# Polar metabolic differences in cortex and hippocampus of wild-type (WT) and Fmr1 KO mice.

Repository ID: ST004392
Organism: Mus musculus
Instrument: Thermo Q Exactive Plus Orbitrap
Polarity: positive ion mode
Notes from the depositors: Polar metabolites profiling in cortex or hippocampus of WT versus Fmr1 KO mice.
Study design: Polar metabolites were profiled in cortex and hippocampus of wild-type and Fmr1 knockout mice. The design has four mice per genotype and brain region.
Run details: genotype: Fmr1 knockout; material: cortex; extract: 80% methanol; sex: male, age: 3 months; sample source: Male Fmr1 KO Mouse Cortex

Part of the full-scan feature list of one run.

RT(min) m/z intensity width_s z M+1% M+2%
4.89 212.095 2.0e7 97 1 8 5
4.89 103.055 2.6e6 16 1 8 -
4.89 113.035 2.3e6 10 1 4 -
4.89 229.154 1.7e6 36 1 14 -
4.91 137.046 8.1e6 6 - - -
4.93 234.077 3.3e6 22 1 8 5
4.93 250.051 1.2e6 30 1 9 9
4.93 102.055 8.1e5 9 - - -
4.96 113.108 2.7e6 6 - - -
4.96 171.113 2.1e6 114 - - -
4.96 112.051 1.1e6 9 - - -
4.96 86.060 6.6e5 83 - - -
4.98 141.066 4.0e6 33 1 7 -
4.98 88.076 3.5e6 66 - - -
4.98 74.097 3.3e6 23 - - -
5.01 123.055 2.5e6 26 - - -
5.01 104.071 1.4e6 78 1 6 -
5.03 102.055 1.2e6 6 - - -
5.03 95.061 1.2e6 33 1 7 -
5.03 86.097 9.8e5 9 - - -
5.05 180.032 4.8e6 20 - - -
5.05 113.108 2.7e6 6 - - -
5.05 113.035 1.7e6 9 - - -
5.08 158.081 1.9e6 33 1 7 -
5.08 138.043 1.5e6 7 - - -
5.08 72.081 6.1e5 76 - - -
5.10 171.149 5.2e6 20 - - -
5.10 74.097 3.8e6 7 - - -
5.10 155.154 2.0e6 10 - - -
5.10 111.092 2.0e6 37 - - -
5.10 215.154 1.8e6 10 1 17 -
5.10 139.123 1.6e6 39 - - -
5.10 104.107 1.1e6 6 - - -
5.13 102.092 2.4e6 14 - - -
5.13 144.102 1.9e6 10 - - -
5.17 157.079 2.4e6 10 - - -
5.17 185.111 1.0e6 10 - - -
5.17 137.040 9.6e5 19 - - -
5.20 171.149 4.6e6 20 - - -
5.20 112.051 3.4e6 16 1 5 -
5.20 138.043 1.9e6 14 1 6 -
5.20 182.104 1.5e6 20 - - -
5.22 137.046 1.4e8 19 1 6 -
5.25 86.097 3.6e6 13 - - -
5.25 102.092 3.0e6 9 1 5 -
5.25 102.055 1.9e6 19 1 5 -
5.25 149.100 1.9e6 24 1 11 -
5.25 85.029 9.5e5 10 - - -
5.27 148.097 3.0e7 23 1 0 1
5.27 262.165 3.1e6 30 1 14 -
5.27 114.066 3.0e6 9 - - -
5.27 137.041 8.3e5 19 - - -
5.29 74.097 4.1e6 11 - - -
5.29 88.076 3.0e6 20 - - -
5.29 112.051 2.9e6 9 - - -
5.32 159.028 7.7e6 21 1 6 -
5.32 175.002 1.6e6 21 - - -
5.32 72.081 6.1e5 27 - - -
5.34 132.102 1.0e7 23 1 6 -
5.34 144.102 4.7e6 19 1 7 -
5.34 295.066 1.6e6 19 - - -
5.34 104.107 1.0e6 9 - - -
5.34 144.982 5.9e5 6 - - -
5.36 86.097 4.9e6 14 - - -
5.36 85.029 1.2e6 7 - - -
5.36 215.154 1.2e6 9 - - -
5.44 98.984 9.2e5 6 - - -
5.46 427.108 1.2e6 13 1 16 -
5.48 74.097 4.2e6 10 - - -
5.51 204.133 1.4e6 26 1 10 89
5.51 204.115 1.2e6 30 1 9 -
5.55 98.984 1.0e6 10 - - -
5.55 145.049 8.5e5 23 - - -
5.58 204.123 1.9e8 30 1 10 -
5.58 205.121 6.1e5 27 - - -
5.60 137.046 6.4e7 16 - - -
5.60 74.097 4.3e6 10 - - -
5.60 85.029 1.7e6 7 - - -
5.60 133.032 6.7e5 6 - - -
5.65 162.076 3.7e6 33 1 7 -
5.67 138.043 1.9e6 7 - - -
5.67 204.135 9.2e5 24 - - -
5.67 116.071 6.4e5 34 - - -
5.70 171.149 4.2e6 7 - - -
5.70 133.032 2.1e6 6 - - -
5.70 158.096 1.9e6 7 - - -
5.70 279.093 6.1e5 4 - - -
5.72 88.076 3.0e6 16 - - -
5.72 157.079 2.3e6 7 - - -
5.72 85.029 1.5e6 19 - - -
5.72 185.111 9.9e5 6 1 14 -
5.72 215.154 9.3e5 4 - - -
5.72 144.982 7.3e5 6 - - -
5.75 86.097 5.4e6 20 1 5 -
5.77 537.168 2.7e6 19 1 26 6
5.77 219.097 1.1e6 14 - - -
5.77 575.124 1.1e6 30 - - -
5.77 314.145 8.4e5 23 1 13 -
5.77 110.035 7.8e5 22 - - -
5.79 137.046 1.9e8 22 1 6 -
5.79 269.088 2.0e7 22 1 11 -
5.79 559.150 8.7e6 29 1 22 -
5.82 118.086 5.9e7 23 1 6 -
5.82 138.043 2.8e6 17 1 9 -
5.82 119.035 8.5e5 20 - - -
5.84 248.149 3.2e6 24 1 14 -
5.84 137.041 1.5e6 17 - - -
5.87 212.095 1.6e7 91 1 7 5
5.87 150.058 1.5e7 11 1 6 5
5.87 307.044 5.4e6 37 - - -
5.87 171.149 3.9e6 10 - - -
5.87 268.104 2.2e6 6 1 11 -
5.87 104.053 1.9e6 19 1 7 -
5.87 215.154 1.2e6 6 - - -
5.87 141.066 9.6e5 22 1 12 -
5.87 156.042 6.6e5 10 - - -
5.89 139.058 6.2e5 9 - - -
5.91 133.032 6.1e6 17 1 5 5
5.91 473.178 8.8e5 19 1 27 -
5.94 291.070 8.0e6 39 1 10 -
5.94 74.097 4.0e6 72 - - -
5.94 114.066 2.4e6 94 - - -
5.94 123.055 2.4e6 87 - - -
5.94 144.982 2.3e6 7 - - -
5.94 104.107 9.7e5 6 - - -
5.94 146.980 9.6e5 11 - - -
5.99 188.071 9.8e6 20 1 12 -
6.01 205.097 5.0e6 20 1 13 -
6.03 130.050 6.0e6 30 1 6 -
6.03 171.149 3.9e6 130 - - -
6.03 84.045 1.8e6 33 1 6 -
6.06 189.087 8.4e6 24 1 7 -
6.06 172.060 1.9e6 26 1 9 -
6.08 211.069 9.3e5 20 1 9 -
6.08 184.060 7.5e5 20 1 9 -
6.11 138.055 2.2e7 20 1 8 1
6.11 201.087 4.5e6 23 1 10 -
6.11 245.161 1.2e6 25 - - -
6.11 512.174 9.2e5 19 1 22 -
6.13 88.076 3.2e6 56 - - -
6.15 179.048 1.6e6 26 - - -
6.15 130.159 1.1e6 164 - - -
6.20 282.119 3.7e6 20 1 11 -
6.23 266.075 1.5e6 26 1 10 -
6.27 244.093 5.9e6 19 1 11 -
6.27 139.050 6.5e5 22 - - -
6.30 112.051 2.1e7 20 1 5 1
6.30 487.178 7.8e6 17 1 20 4
6.30 113.108 2.7e6 67 - - -
6.30 224.128 2.3e6 151 1 15 -
6.35 113.000 1.9e6 22 - - -
6.37 113.108 2.6e6 10 - - -
6.37 187.037 8.6e5 22 - - -
6.39 157.061 2.0e6 19 - - -
6.39 224.113 1.5e6 23 1 9 -
6.42 148.097 1.1e6 20 1 8 -
6.44 170.092 4.9e6 10 - - -
6.47 104.071 4.6e6 23 1 5 -
6.47 72.081 4.2e6 9 - - -
6.47 186.076 6.4e5 35 - - -
6.54 170.092 6.2e6 26 1 8 -
6.54 116.071 5.8e6 6 - - -
6.54 204.087 1.2e6 35 1 9 -
6.54 124.087 1.1e6 22 - - -
6.56 130.086 4.3e6 19 1 7 -
6.56 244.079 2.0e6 19 1 10 -
6.56 84.081 1.0e6 20 - - -
6.59 118.086 1.9e7 19 - - -
6.61 72.081 7.2e6 17 1 5 -
6.61 234.077 1.1e6 65 - - -
6.64 116.071 2.7e7 7 - - -
6.66 166.072 1.4e6 22 1 7 -
6.69 139.123 1.0e6 113 - - -
6.69 146.165 7.2e5 81 - - -
6.76 116.071 7.0e7 7 - - -
6.78 162.112 4.1e6 4 - - -
6.83 152.057 1.2e7 14 1 5 -
6.83 306.081 5.1e6 27 1 10 -
6.83 160.133 2.2e6 4 - - -
6.83 160.097 7.5e5 22 - - -
6.83 116.066 7.2e5 16 - - -
6.85 198.089 7.1e6 23 1 6 -
6.85 284.099 6.6e6 23 1 11 -
6.85 241.154 5.6e6 26 1 14 -
6.85 322.055 2.9e6 26 1 10 7
6.85 589.172 8.7e5 17 1 24 -
6.88 116.071 1.1e8 16 1 5 -
6.88 70.066 7.0e6 19 1 8 -
6.93 162.112 1.0e8 7 - - -
6.93 160.133 1.4e7 7 - - -
6.93 182.081 8.1e6 9 - - -
6.93 146.118 6.8e6 6 - - -
6.95 231.170 2.9e6 20 1 11 -
6.95 163.053 6.6e5 48 - - -
7.00 146.081 1.7e6 7 - - -
7.02 74.097 3.7e6 14 - - -
7.02 88.076 3.1e6 27 - - -
7.07 162.112 2.6e8 9 - - -
7.07 182.081 1.3e7 14 1 9 -
7.07 136.076 4.8e6 17 1 9 -
